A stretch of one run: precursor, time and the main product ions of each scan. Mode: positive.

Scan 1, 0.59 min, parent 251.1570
mz|Height %
70.0671|17
81.0479|15
83.0641|17
93.0480|34
98.0638|27
110.0742|100
122.0999|7
125.0740|30
167.1234|22
195.1189|25

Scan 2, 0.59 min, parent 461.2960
mz|Height %
93.0477|5
95.0633|5
110.0745|100
111.0771|6
178.1378|33
223.1613|20
251.1543|6

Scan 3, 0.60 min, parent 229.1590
mz|Height %
70.0678|100
84.0821|15
85.0431|20
86.1031|31
88.0182|22
111.0592|11
138.1321|18
141.1085|9
182.0932|15
213.1202|10

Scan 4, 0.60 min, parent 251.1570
mz|Height %
70.0689|16
82.0557|16
83.0628|25
93.0483|27
98.0635|53
110.0745|100
122.0996|12
125.0747|58
167.1218|54
195.1178|90

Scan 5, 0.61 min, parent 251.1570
mz|Height %
70.0679|18
83.0632|18
93.0479|23
98.0630|64
110.0745|91
122.0993|11
125.0742|77
154.0785|8
167.1216|61
195.1177|100

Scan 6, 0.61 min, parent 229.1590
mz|Height %
69.0738|8
70.0672|100
71.0710|8
84.0818|18
85.0412|8
86.1023|34
89.0382|10
124.0525|8
147.0635|5
149.1118|12

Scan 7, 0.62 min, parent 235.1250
mz|Height %
70.0684|7
81.0478|11
82.0554|14
83.0633|21
93.0481|26
110.0744|100
111.0763|4
162.1067|4

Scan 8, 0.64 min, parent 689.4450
mz|Height %
70.0680|5
110.0747|45
178.1382|22
183.1537|14
211.1490|7
223.1600|47
229.1596|100
230.1617|10
251.1550|38

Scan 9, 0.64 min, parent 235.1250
mz|Height %
70.0684|8
81.0481|14
82.0554|14
83.0635|20
93.0480|27
110.0748|100
111.0769|5

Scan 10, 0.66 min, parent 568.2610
mz|Height %
136.0806|19
308.1659|12
350.1730|12
407.2318|8
449.2407|8
455.1770|89
456.1810|20
457.1749|8
534.2534|8
568.2637|100

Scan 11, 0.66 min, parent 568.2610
mz|Height %
136.0780|9
155.0851|7
249.0918|7
308.1628|13
348.1639|18
350.1750|14
407.2293|9
455.1780|97
456.1759|16
568.2649|100

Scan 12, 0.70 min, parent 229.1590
mz|Height %
68.0507|12
69.0733|19
70.0682|100
86.1029|15
89.0447|8
108.0470|7
131.0732|8
141.1066|19
167.0728|16
169.0883|7

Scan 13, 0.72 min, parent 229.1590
mz|Height %
70.0681|100
71.0719|8
86.0891|9
86.0997|18
91.0593|17
103.0564|13
118.0725|9
120.0836|7
143.0752|14
183.0900|10

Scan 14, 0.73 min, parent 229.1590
mz|Height %
70.0680|100
84.0443|8
86.1015|11
100.0438|7
113.9266|7
118.0687|13
120.0842|8
129.0724|8
152.0631|12
183.0916|13

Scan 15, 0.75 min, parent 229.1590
mz|Height %
69.0744|6
70.0675|100
71.0725|23
84.0457|10
86.0979|6
115.0549|7
120.0836|19
142.0688|23
143.0803|7
156.0825|9

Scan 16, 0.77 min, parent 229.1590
mz|Height %
70.0686|100
84.0757|34
86.0999|24
91.0571|22
92.0601|22
103.0584|19
115.0583|22
118.0683|44
119.0675|23
168.0914|20

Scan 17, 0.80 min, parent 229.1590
mz|Height %
70.0685|100
85.0434|32
91.0570|45
103.0544|21
115.0580|47
118.0700|29
120.0833|30
143.0795|39
183.0968|17
186.1131|14

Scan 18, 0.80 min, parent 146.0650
mz|Height %
65.0415|5
77.0418|11
89.0411|17
90.0480|12
91.0572|100
92.0606|8
116.0592|6
117.0608|41
118.0679|18

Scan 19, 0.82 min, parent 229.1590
mz|Height %
70.0673|100
86.0993|66
96.0823|23
115.0580|32
118.0682|33
129.0663|15
130.0691|12
144.0841|20
146.0642|13
156.0860|21

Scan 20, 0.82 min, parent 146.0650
mz|Height %
77.0416|12
78.0456|5
89.0415|16
90.0487|9
91.0572|100
92.0618|8
116.0572|7
117.0607|33
118.0680|18

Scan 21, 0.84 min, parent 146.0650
mz|Height %
77.0413|15
78.0459|5
89.0412|18
90.0490|13
91.0574|100
92.0616|6
116.0598|7
117.0609|42
118.0679|23

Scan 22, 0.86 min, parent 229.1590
mz|Height %
70.0684|100
85.0438|25
86.1003|40
91.0575|38
103.0587|50
115.0568|58
129.0720|31
130.0690|56
143.0780|27
183.0901|26

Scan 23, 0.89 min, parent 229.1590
mz|Height %
70.0677|100
84.0458|26
85.0430|44
86.1006|69
113.1130|43
115.0561|70
120.0825|46
125.0744|36
141.1055|40
144.0867|29

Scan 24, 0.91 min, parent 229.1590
mz|Height %
70.0678|100
84.0480|25
85.0434|25
86.0992|44
91.0636|34
113.1097|34
120.0852|18
125.0740|17
168.0820|15
168.1433|12

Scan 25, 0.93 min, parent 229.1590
mz|Height %
70.0683|100
84.0457|34
85.0437|81
86.0999|68
91.0586|38
120.0832|28
125.0776|31
128.0644|27
130.0686|44
141.1052|30

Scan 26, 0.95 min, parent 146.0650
mz|Height %
77.0413|45
78.0459|9
89.0415|14
90.0467|12
91.0573|100
92.0598|9
117.0609|40
118.0675|24
128.0536|14
146.0636|44

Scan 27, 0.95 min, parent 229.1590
mz|Height %
70.0672|99
72.0825|19
84.0485|30
85.0420|31
113.0373|18
113.1106|33
120.0863|23
125.0744|100
153.1021|17
181.1003|37

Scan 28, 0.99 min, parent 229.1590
mz|Height %
70.0677|39
84.0461|17
85.0460|13
91.0577|13
113.1089|14
120.0842|12
125.0733|100
126.0732|14
181.1022|48
212.2390|14

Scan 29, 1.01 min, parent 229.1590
mz|Height %
70.0683|44
71.0893|23
72.0863|9
84.0467|38
85.0443|13
91.0545|16
125.0745|100
181.0996|30
182.1096|9
212.2419|26

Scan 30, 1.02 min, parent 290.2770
mz|Height %
88.0791|100
118.0895|14
242.2531|65
243.2564|12

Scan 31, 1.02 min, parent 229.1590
mz|Height %
70.0669|35
71.0920|8
72.0838|10
84.0486|22
85.1050|7
91.0576|12
125.0745|100
153.1083|12
181.1011|36
212.2471|11

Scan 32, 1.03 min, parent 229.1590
mz|Height %
70.0684|41
84.0493|22
91.0578|8
97.0818|8
125.0748|100
128.0648|9
130.0691|12
153.1060|20
181.1015|45
212.2558|8

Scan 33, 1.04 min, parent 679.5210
mz|Height %
100.1155|36
182.1583|28
209.1697|74
210.1551|94
226.1956|14
326.2867|18
336.2356|18
452.3669|13
661.5117|15
679.5226|100

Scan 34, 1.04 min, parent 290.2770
mz|Height %
88.0790|100
118.0895|12
242.2531|68
243.2563|10

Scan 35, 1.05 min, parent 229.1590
mz|Height %
70.0685|38
71.0876|9
84.0466|16
91.0564|10
120.0861|6
125.0758|100
126.0789|14
153.1065|17
181.1032|27
212.2397|7

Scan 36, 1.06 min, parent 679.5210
mz|Height %
100.1152|34
182.1588|27
209.1694|77
210.1545|100
326.2855|21
336.2370|19
435.3374|15
452.3669|15
661.5082|19
679.5225|99

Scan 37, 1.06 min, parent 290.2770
mz|Height %
74.0619|6
88.0788|100
118.0900|12
242.2530|72
243.2547|14

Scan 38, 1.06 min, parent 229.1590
mz|Height %
70.0686|60
84.0480|28
85.0446|12
98.0633|9
103.0602|9
120.0825|9
125.0750|100
126.0779|9
153.1076|23
181.1013|38

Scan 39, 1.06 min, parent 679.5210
mz|Height %
100.1152|44
182.1587|24
209.1694|76
210.1539|100
226.1942|16
326.2878|19
336.2354|20
452.3659|19
661.5093|18
679.5210|95

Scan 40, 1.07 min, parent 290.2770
mz|Height %
88.0785|100
118.0891|13
130.0684|5
242.2526|85
243.2565|13

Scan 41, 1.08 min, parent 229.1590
mz|Height %
70.0682|25
84.0471|11
98.0616|6
103.0556|5
125.0734|100
126.0766|9
141.1057|7
153.1050|6
181.1022|40
182.1030|12

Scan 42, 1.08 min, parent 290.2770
mz|Height %
88.0786|100
118.0893|12
130.0701|7
242.2538|78
243.2573|12

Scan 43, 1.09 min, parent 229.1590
mz|Height %
110.0648|4
113.1080|5
125.0743|100
126.0798|10
141.1026|6
144.0887|4
153.1070|13
157.0894|4
181.1022|58
182.1039|6

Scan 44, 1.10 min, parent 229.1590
mz|Height %
70.0684|28
72.0946|14
84.0478|18
85.0441|15
125.0754|100
126.0754|8
141.1051|8
153.1070|20
181.1027|61
182.1057|7

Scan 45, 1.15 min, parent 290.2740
mz|Height %
88.0784|100
104.0506|8
118.0911|16
130.0686|45
132.0483|25
144.0794|9
146.0660|8
158.0647|33
242.2526|86
243.2578|10

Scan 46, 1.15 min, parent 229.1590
mz|Height %
70.0678|66
85.0414|13
102.0335|14
115.0612|19
125.0744|100
130.9025|19
140.0532|16
167.0628|14
181.0988|54
185.0745|28

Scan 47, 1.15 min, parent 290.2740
mz|Height %
88.0788|100
103.0527|10
118.0897|15
128.0534|9
130.0681|100
132.0472|32
132.0854|12
146.0624|11
158.0643|40
242.2515|67

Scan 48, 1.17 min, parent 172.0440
mz|Height %
102.0473|9
103.0561|25
116.0553|10
117.0586|15
128.0527|18
129.0581|9
130.0676|100
132.0482|8
146.0646|9
158.0632|21

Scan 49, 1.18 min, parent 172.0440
mz|Height %
70.0689|4
77.0395|14
91.0565|9
102.0413|5
103.0570|9
127.0174|5
128.0535|11
130.0694|100
143.0758|9
158.0600|4

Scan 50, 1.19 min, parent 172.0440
mz|Height %
77.0390|8
78.0450|5
91.0571|7
103.0577|18
115.0586|9
116.0640|10
128.0519|20
130.0679|100
146.0634|9
158.0631|12

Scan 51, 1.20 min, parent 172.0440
mz|Height %
77.0432|12
91.0558|8
101.0425|10
102.0506|8
103.0580|24
104.0540|7
116.0546|8
128.0560|20
130.0681|100
143.0698|5

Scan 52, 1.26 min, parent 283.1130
mz|Height %
91.0524|19
105.0633|18
118.0671|40
126.1289|100
130.0711|33
132.0826|21
146.0656|23
154.0624|16
172.1344|18
184.0550|17

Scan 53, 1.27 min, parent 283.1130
mz|Height %
70.0668|11
86.0990|17
115.0571|14
118.0676|24
126.1298|100
130.0668|42
140.0564|10
146.0626|15
209.1129|19
212.1558|11

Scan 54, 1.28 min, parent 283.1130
mz|Height %
84.0847|13
118.0689|16
126.1306|100
130.0681|68
140.0555|13
146.0611|16
167.0630|19
167.0794|13
195.0576|21
209.1122|18

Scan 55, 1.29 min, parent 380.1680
mz|Height %
70.0681|24
96.0483|10
128.0670|8
130.0694|100
139.1251|7
227.0959|12
227.1235|64
228.1339|7
255.1210|7
289.0952|7

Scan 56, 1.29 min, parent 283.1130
mz|Height %
103.0543|21
115.0565|19
126.1301|100
130.0674|55
140.0530|55
146.0621|20
167.0617|26
172.1381|19
193.0802|39
195.0580|60

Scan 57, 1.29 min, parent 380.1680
mz|Height %
70.0688|95
82.0668|13
130.0694|100
131.0744|19
160.0803|12
189.1003|13
222.1145|23
227.1224|86
238.1650|19
255.1205|23

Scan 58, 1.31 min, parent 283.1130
mz|Height %
126.1324|14
128.0532|8
130.0672|15
140.0533|71
141.0544|11
167.0654|33
193.0797|10
194.0983|10
195.0593|100
196.0617|23

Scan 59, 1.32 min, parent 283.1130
mz|Height %
126.1273|13
128.0497|7
130.0658|20
140.0520|75
141.0605|11
167.0643|31
169.0785|12
193.0791|19
195.0581|100
196.0628|15

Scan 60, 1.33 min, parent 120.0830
mz|Height %
77.0417|100
78.0440|7
80.0500|9
91.0576|49
92.0555|11
102.0458|5
103.0584|40

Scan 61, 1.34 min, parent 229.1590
mz|Height %
91.0601|31
103.0567|21
115.0592|100
130.0691|24
165.0716|60
167.0749|78
180.0850|81
181.0878|27
182.1004|76
184.2123|19

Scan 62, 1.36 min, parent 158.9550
mz|Height %
77.0417|28
78.0444|7
102.0506|10
103.0571|32
104.0618|5
128.0517|8
129.0585|4
130.0688|100
131.0734|11

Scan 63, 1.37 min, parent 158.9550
mz|Height %
77.0412|19
91.0577|8
102.0482|7
103.0575|34
115.0563|10
128.0521|22
129.0592|7
130.0689|100
131.0718|13

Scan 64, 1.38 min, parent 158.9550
mz|Height %
77.0403|20
103.0569|29
128.0519|13
129.0597|5
130.0686|100
131.0737|13

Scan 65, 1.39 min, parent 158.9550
mz|Height %
77.0414|31
102.0413|5
102.0493|10
103.0561|27
128.0543|14
129.0602|5
130.0684|100
131.0718|8

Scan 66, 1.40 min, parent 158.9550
mz|Height %
77.0418|24
102.0505|6
103.0571|16
104.0621|5
128.0521|10
129.0597|8
130.0698|100
131.0704|8

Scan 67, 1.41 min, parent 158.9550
mz|Height %
77.0429|23
78.0450|5
102.0519|6
103.0572|22
128.0530|21
129.0583|7
130.0687|100
131.0708|6

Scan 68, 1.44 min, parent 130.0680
mz|Height %
77.0420|89
84.0445|11
91.0591|7
92.0430|15
102.0591|10
103.0581|45
115.0612|9
122.9618|17
128.0536|36
130.0697|100

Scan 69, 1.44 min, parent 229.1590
mz|Height %
101.0411|33
115.0552|30
128.0514|100
129.0715|23
154.0650|12
154.0800|13
155.0625|53
156.0501|20
157.0679|12
183.0610|12

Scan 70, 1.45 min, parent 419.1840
mz|Height %
79.0576|11
103.0565|34
107.0535|13
131.0524|4
270.1210|15
271.1274|100
272.1312|15
283.1251|5
419.1819|24

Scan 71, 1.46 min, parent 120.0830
mz|Height %
77.0409|100
78.0339|17
78.0441|9
80.0505|6
91.0570|53
92.0643|9
93.0731|18
103.0577|61
118.0654|12
120.0836|8

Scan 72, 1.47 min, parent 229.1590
mz|Height %
101.0411|17
125.0890|18
127.0583|36
128.0524|100
144.0861|26
155.0647|79
156.0489|28
181.1063|16
183.0593|16
186.0396|28

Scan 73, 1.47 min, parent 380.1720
mz|Height %
77.0420|6
79.0557|9
103.0577|49
107.0516|14
131.0539|8
180.1810|8
232.1175|100
233.1192|18
293.2579|5
380.1732|8

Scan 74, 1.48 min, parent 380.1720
mz|Height %
77.0412|6
79.0574|10
91.0546|5
103.0564|43
104.0606|5
107.0529|13
131.0544|6
232.1158|100
233.1209|12
380.1734|10

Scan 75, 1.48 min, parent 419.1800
mz|Height %
77.0432|9
103.0583|37
107.0496|36
123.0479|11
165.0711|8
269.1143|15
270.1171|35
271.1311|100
272.1248|23
281.1106|8

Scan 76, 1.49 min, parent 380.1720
mz|Height %
79.0562|19
103.0569|59
104.0614|9
107.0521|19
131.0510|7
180.1742|7
232.1170|100
233.1259|8
244.1169|7
380.1720|19

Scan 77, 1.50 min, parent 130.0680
mz|Height %
77.0400|77
78.0455|10
80.9928|12
91.0506|11
91.0559|8
91.0615|12
98.9624|8
103.0579|57
128.0625|8
130.0679|100

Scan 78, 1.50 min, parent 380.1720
mz|Height %
70.0682|14
77.0410|13
79.0571|17
97.0786|7
103.0576|100
107.0525|24
158.0577|9
232.1173|98
233.1198|26
234.0990|8

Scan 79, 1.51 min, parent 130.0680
mz|Height %
57.9390|15
77.0414|51
90.0480|11
101.0404|6
102.0504|8
103.0585|44
115.9691|7
117.0562|14
128.0533|21
130.0688|100

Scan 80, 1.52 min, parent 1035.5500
mz|Height %
136.0787|69
171.0804|25
198.2265|100
233.0943|24
278.1171|52
299.2711|24
341.2845|43
354.2823|38
455.3319|38
1000.5250|31

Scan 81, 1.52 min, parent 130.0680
mz|Height %
77.0420|72
90.0452|4
102.0469|4
103.0572|40
104.0526|9
104.0617|4
106.0502|4
128.0513|13
130.0691|100

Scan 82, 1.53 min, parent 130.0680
mz|Height %
75.0263|6
77.0412|87
82.9496|8
91.0563|10
102.0481|8
103.0571|100
104.0620|14
115.0586|8
128.0537|13
130.0690|72

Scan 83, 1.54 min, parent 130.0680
mz|Height %
77.0401|72
91.0542|5
95.0504|3
101.0890|5
103.0566|28
104.0547|12
104.0621|3
118.0607|3
128.0519|9
130.0682|100

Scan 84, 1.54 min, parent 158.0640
mz|Height %
77.0412|20
102.0484|7
103.0566|20
128.0530|8
129.0592|7
130.0684|100
131.0718|7

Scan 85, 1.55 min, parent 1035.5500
mz|Height %
136.0794|46
198.2257|100
278.1186|40
330.1115|18
341.2802|23
354.2888|19
392.2964|19
455.3291|28
506.3434|18
983.4772|22

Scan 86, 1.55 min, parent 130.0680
mz|Height %
77.0418|100
81.9438|7
102.0445|13
102.0516|8
103.0570|92
111.9906|4
117.0670|5
128.0580|12
128.0648|5
130.0689|95

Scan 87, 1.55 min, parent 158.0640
mz|Height %
77.0415|17
102.0488|7
103.0569|23
128.0527|11
129.0591|6
130.0686|100
131.0726|8

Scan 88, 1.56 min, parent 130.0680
mz|Height %
51.0246|3
63.0275|4
77.0418|67
84.0847|3
91.0537|5
102.0435|4
103.0570|62
104.0510|4
128.0513|10
130.0686|100

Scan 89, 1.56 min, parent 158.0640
mz|Height %
77.0416|19
102.0500|8
103.0569|28
128.0536|8
129.0601|6
130.0684|100
131.0726|8

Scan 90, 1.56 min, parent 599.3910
mz|Height %
107.0519|28
136.1156|4
138.1312|56
139.1346|5
180.1779|4
237.1999|5
244.1754|33
245.1771|5
343.2441|100
344.2471|18

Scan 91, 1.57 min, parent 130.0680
mz|Height %
69.9960|5
75.0212|6
77.0416|22
91.0573|4
102.0475|10
103.0517|7
103.0585|7
103.0636|4
104.0606|9
130.0694|100

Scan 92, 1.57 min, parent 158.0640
mz|Height %
77.0408|17
102.0494|8
103.0568|23
128.0534|6
129.0602|5
130.0685|100
131.0722|8

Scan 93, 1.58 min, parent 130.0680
mz|Height %
77.0415|71
91.0520|7
91.0593|16
103.0565|52
115.0558|5
115.9704|10
117.0650|4
124.9630|5
128.0526|26
130.0683|100

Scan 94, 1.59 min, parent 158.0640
mz|Height %
77.0411|27
102.0494|8
103.0558|19
128.0541|9
129.0595|8
130.0685|100
131.0700|6

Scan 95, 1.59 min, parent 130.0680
mz|Height %
77.0411|100
78.0454|9
89.0448|7
91.0582|52
92.0604|5
103.0552|69
115.0546|39
117.0574|5
128.0584|22
130.0704|97

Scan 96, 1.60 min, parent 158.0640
mz|Height %
77.0423|19
102.0484|9
103.0577|37
128.0520|12
129.0627|11
130.0681|100
131.0750|9

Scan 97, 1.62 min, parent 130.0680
mz|Height %
77.0406|35
91.0581|31
92.0557|12
98.9656|9
102.0483|12
103.0624|10
115.0578|34
115.9622|8
128.0635|32
130.0705|100

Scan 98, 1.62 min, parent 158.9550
mz|Height %
77.0421|16
102.0502|9
103.0581|28
115.0591|8
117.0607|4
129.0595|14
130.0685|100
131.0716|13

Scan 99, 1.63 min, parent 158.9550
mz|Height %
77.0440|12
102.0491|7
103.0571|18
117.0698|4
128.0552|12
130.0674|100
131.0692|19

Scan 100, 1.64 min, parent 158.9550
mz|Height %
77.0422|9
102.0487|14
103.0589|27
104.0617|10
115.0586|6
117.0649|4
128.0489|5
130.0687|100
131.0728|13
